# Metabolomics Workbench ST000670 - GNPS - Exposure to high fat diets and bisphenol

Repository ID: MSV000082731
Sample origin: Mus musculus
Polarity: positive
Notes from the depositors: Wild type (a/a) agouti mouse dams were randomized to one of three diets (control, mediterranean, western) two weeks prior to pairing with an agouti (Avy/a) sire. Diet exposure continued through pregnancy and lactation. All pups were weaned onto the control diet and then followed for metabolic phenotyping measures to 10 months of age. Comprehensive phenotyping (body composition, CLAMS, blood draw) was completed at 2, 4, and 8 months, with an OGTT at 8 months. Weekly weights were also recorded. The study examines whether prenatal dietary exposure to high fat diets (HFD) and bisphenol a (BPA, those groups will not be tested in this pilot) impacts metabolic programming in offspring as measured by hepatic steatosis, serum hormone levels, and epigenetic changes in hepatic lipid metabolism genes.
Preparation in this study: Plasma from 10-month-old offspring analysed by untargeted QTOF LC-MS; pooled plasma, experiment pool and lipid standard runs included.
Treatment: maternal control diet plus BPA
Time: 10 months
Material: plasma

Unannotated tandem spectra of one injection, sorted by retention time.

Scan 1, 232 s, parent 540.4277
40-100% at m/z 540.4250.
10-40% at m/z 177.0883, 327.2038, 421.3657, 467.3704, 477.3554, 494.3695, 495.3696, 512.3994.
0-10% at m/z 125.0582, 225.0738, 317.3207, 335.3351, 358.3050, 361.3146, 361.3498, 363.3290, 371.2495, 379.3592, 381.3319, 389.3416, 403.3627, 407.3501, 413.3477, 417.3458, 431.3615, 433.3638, 449.3578, 449.3762, 459.3470, 477.3197, 477.3926, 477.4354, 496.2563, 512.3312, 512.4376.

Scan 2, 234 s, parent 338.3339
40-100% at m/z 310.3041, 319.2964.
10-40% at m/z 321.1922, 321.3044, 338.3294.
0-10% at m/z 67.0560, 320.2961.

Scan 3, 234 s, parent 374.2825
40-100% at m/z 310.3050, 321.3143, 338.3289, 374.2819.
10-40% at m/z 239.1539, 319.2902, 338.1023, 338.2205.
0-10% at m/z 59.0612, 85.1098, 157.0197, 163.0772, 289.0947, 338.3720.

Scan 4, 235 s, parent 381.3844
40-100% at m/z 381.3846.
10-40% at m/z 336.3261, 374.2803.
0-10% at m/z 57.0796, 190.9462, 208.9638, 251.0048, 296.9774, 301.2864, 310.3113, 321.3116, 336.2037, 338.3304, 364.3051, 374.2191, 374.3051.

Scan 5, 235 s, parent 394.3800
40-100% at m/z 59.0616, 381.3841.
10-40% at m/z 149.0235, 150.0249, 151.0267, 381.2949, 394.3795.
0-10% at m/z 152.0285, 169.0381, 195.1210, 296.9760, 336.3264, 377.3255.

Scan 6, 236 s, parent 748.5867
40-100% at m/z 413.2650, 592.4337.
10-40% at m/z 358.3089, 748.5892.
0-10% at m/z 184.0726, 517.3459.

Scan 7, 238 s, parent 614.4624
40-100% at m/z 177.0907, 496.3427, 614.4662.
10-40% at m/z 184.0734, 414.2684, 496.3791.
0-10% at m/z 119.0898, 133.0619, 283.1774, 415.2282, 415.2411, 419.2373, 435.1742, 453.3353, 478.3241, 479.3895, 496.3660, 496.4114, 555.1747.

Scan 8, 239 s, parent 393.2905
40-100% at m/z 149.0221, 150.0259, 312.3244.
10-40% at m/z 151.0266, 167.0383, 313.3267, 393.2946.
0-10% at m/z 57.0684, 71.0854, 168.0365, 169.0365, 281.1684, 313.2128.

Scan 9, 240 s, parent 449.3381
40-100% at m/z 59.0618, 391.2835, 436.3410, 449.3368.
10-40% at m/z 149.0227, 279.1594, 413.2650.
0-10% at m/z 167.0313.

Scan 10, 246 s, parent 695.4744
40-100% at m/z 219.1737, 279.2296, 559.4671, 576.4987, 695.4764.
10-40% at m/z 375.3287, 523.4502, 541.4607, 576.3928, 576.4170, 678.4407.
0-10% at m/z 163.1448, 184.0737, 195.1366, 223.1710, 389.3520, 447.3407, 526.3900, 559.5011, 574.6775, 576.3179, 580.5350, 635.1969.

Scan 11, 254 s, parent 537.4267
40-100% at m/z 537.4259.
10-40% at m/z 59.0623.
0-10% at m/z 147.0565, 300.0607, 391.2493, 399.3053, 416.0392, 417.2884, 435.2945, 451.3027.

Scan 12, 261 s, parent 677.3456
40-100% at m/z 617.1776.
10-40% at m/z 543.3405, 602.4139, 677.3438.
0-10% at m/z 558.1633, 616.1767.

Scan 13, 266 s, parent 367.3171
40-100% at m/z 350.3416, 367.3185.
10-40% at m/z 350.2249.
0-10% at m/z 220.9696, 280.0970, 324.3265.

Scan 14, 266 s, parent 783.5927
40-100% at m/z 184.0731, 480.2778, 498.2832, 647.5109, 766.5645.
10-40% at m/z 185.0732, 393.2997, 462.2644, 647.4553.
0-10% at m/z 126.0221, 337.2495, 355.2640, 367.3088, 413.2672, 464.2773, 464.2920.

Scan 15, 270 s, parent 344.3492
40-100% at m/z 338.3405, 344.3492.
10-40% at m/z 321.3146.
0-10% at m/z 303.3040, 327.0769.

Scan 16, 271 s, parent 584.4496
40-100% at m/z 177.0895, 584.4526.
10-40% at m/z 383.3273, 383.4002, 443.3330.
0-10% at m/z 133.0646, 247.0019, 361.3223, 371.2066, 371.2392, 443.2516, 443.3508.

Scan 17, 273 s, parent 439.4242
40-100% at m/z 102.0932, 338.3409, 360.3244.
10-40% at m/z 102.1284, 321.3174, 362.3236, 394.2933, 396.3995.
0-10% at m/z 60.0817, 134.0922, 219.2070, 396.3222, 439.4245.

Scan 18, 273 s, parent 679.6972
40-100% at m/z 184.0727, 673.5271.
10-40% at m/z 338.3397, 339.3450, 340.3487, 341.3504, 679.6957.
0-10% at m/z 59.0620, 323.3196, 439.4176.

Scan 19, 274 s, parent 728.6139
40-100% at m/z 344.3504, 391.2837.
10-40% at m/z 149.0238, 681.6821.
0-10% at m/z 167.0338, 279.1589.

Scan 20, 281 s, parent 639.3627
40-100% at m/z 622.3134.
10-40% at m/z 510.1899, 566.2521.
0-10% at m/z 454.1265, 509.1858.

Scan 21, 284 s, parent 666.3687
40-100% at m/z 621.3097, 666.3672.
10-40% at m/z 509.1838.
0-10% at m/z 565.2467, 643.2919.

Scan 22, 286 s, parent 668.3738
40-100% at m/z 623.3143, 645.2943, 668.3713.
10-40% at m/z 594.4481, 622.3089.
0-10% at m/z 511.1881, 567.2517.

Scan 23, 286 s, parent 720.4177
40-100% at m/z 623.3148, 668.3697, 720.4141.
10-40% at m/z 621.3088, 622.3099, 645.3109.
0-10% at m/z 100.1118, 510.1871, 511.1893, 567.2534.

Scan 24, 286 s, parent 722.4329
40-100% at m/z 621.3096, 722.4280.
10-40% at m/z 102.1279.
0-10% at m/z 509.1836, 565.2456, 720.4117.

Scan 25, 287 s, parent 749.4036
40-100% at m/z 621.3087, 722.4264.
10-40% at m/z 129.1018, 509.1832, 749.3998.
0-10% at m/z 565.2452.

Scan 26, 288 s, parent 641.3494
40-100% at m/z 624.3187.
10-40% at m/z 512.1931, 568.2546, 641.3445.
0-10% at m/z 511.1899, 567.2521, 623.3146.

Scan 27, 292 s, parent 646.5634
40-100% at m/z 353.2465, 371.2571, 389.2677.
10-40% at m/z 335.2356.
0-10% at m/z 253.1937, 271.2047, 307.2411, 325.2515, 611.5016, 629.5115.

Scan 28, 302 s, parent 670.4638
40-100% at m/z 458.4201.
10-40% at m/z 325.3079, 670.4672.
0-10% at m/z 174.1487, 625.4058.

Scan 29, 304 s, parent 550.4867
40-100% at m/z 88.1126, 550.4835.
10-40% at m/z 251.0430, 307.1085, 354.3660, 363.1708, 381.1163, 383.3638, 419.2342, 475.2934, 492.4034.
0-10% at m/z 88.0731, 150.9483, 184.0742, 354.1329, 391.2760, 415.0840, 419.2560, 438.1863, 463.3730, 492.1600, 492.3262, 492.3775, 492.4365, 494.2648, 494.2742, 533.4400.

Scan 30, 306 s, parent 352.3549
40-100% at m/z 149.0215, 195.0163, 219.0575, 279.0926, 352.3591.
10-40% at m/z 87.0513, 149.0327, 154.0797, 171.0412, 177.0417, 195.0532, 237.0648.
0-10% at m/z 101.0614, 115.0890, 191.0583, 209.0306, 237.0790.

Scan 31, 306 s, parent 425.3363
40-100% at m/z 279.0941, 352.3555, 425.3392.
0-10% at m/z 88.1133, 177.0045, 195.0159, 219.0553, 237.0648.

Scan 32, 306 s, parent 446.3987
40-100% at m/z 428.3860.
10-40% at m/z 139.0741, 164.1078, 165.0904, 307.2985, 352.3586, 417.3695, 425.3357, 427.3601.
0-10% at m/z 71.0862, 140.0773, 153.1279, 163.1502, 189.1192, 193.0886, 203.1055, 289.2885, 418.3803.

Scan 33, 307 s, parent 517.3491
40-100% at m/z 517.3508.
10-40% at m/z 407.3509, 485.3622, 512.4020.
0-10% at m/z 163.0511, 327.1981, 347.3284, 356.2625, 375.3298, 389.3391, 391.3531, 417.3383, 421.3663, 428.3972, 429.3411, 435.3420, 435.3652, 446.3803, 463.4006, 467.3572, 483.7987, 495.3657, 508.4340, 508.4573.

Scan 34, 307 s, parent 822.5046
40-100% at m/z 750.5030, 822.4999.
10-40% at m/z 184.0734, 608.4628, 717.5579.
0-10% at m/z 386.1691, 517.3641, 750.5555, 750.5840, 804.5461.

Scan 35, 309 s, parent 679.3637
40-100% at m/z 184.0731, 675.5408, 679.3609.
0-10% at m/z 59.0618.

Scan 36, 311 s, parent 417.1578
40-100% at m/z 413.2650.
10-40% at m/z 391.2820, 417.1562.
0-10% at m/z 149.0223.

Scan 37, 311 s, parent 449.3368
40-100% at m/z 59.0619, 413.2712.
10-40% at m/z 149.0228, 417.1551, 419.1586, 449.3369.
0-10% at m/z 335.1804, 361.1018, 417.1686, 419.3103, 419.3565.

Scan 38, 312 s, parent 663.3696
40-100% at m/z 417.1599, 458.4198, 524.3722, 663.3682.
10-40% at m/z 59.0641, 184.0729, 325.3098, 487.2375, 506.3574.
0-10% at m/z 341.3056.

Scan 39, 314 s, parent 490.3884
40-100% at m/z 100.1123, 429.3740, 461.3979, 461.4368, 490.3945.
10-40% at m/z 83.0902, 149.0198, 353.3566, 371.2433, 461.3321.
0-10% at m/z 149.0443, 149.0925, 177.0870, 233.1531, 448.0709, 461.2792.

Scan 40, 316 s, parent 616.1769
40-100% at m/z 608.4645.
10-40% at m/z 184.0725, 616.1769.
0-10% at m/z 590.4505.
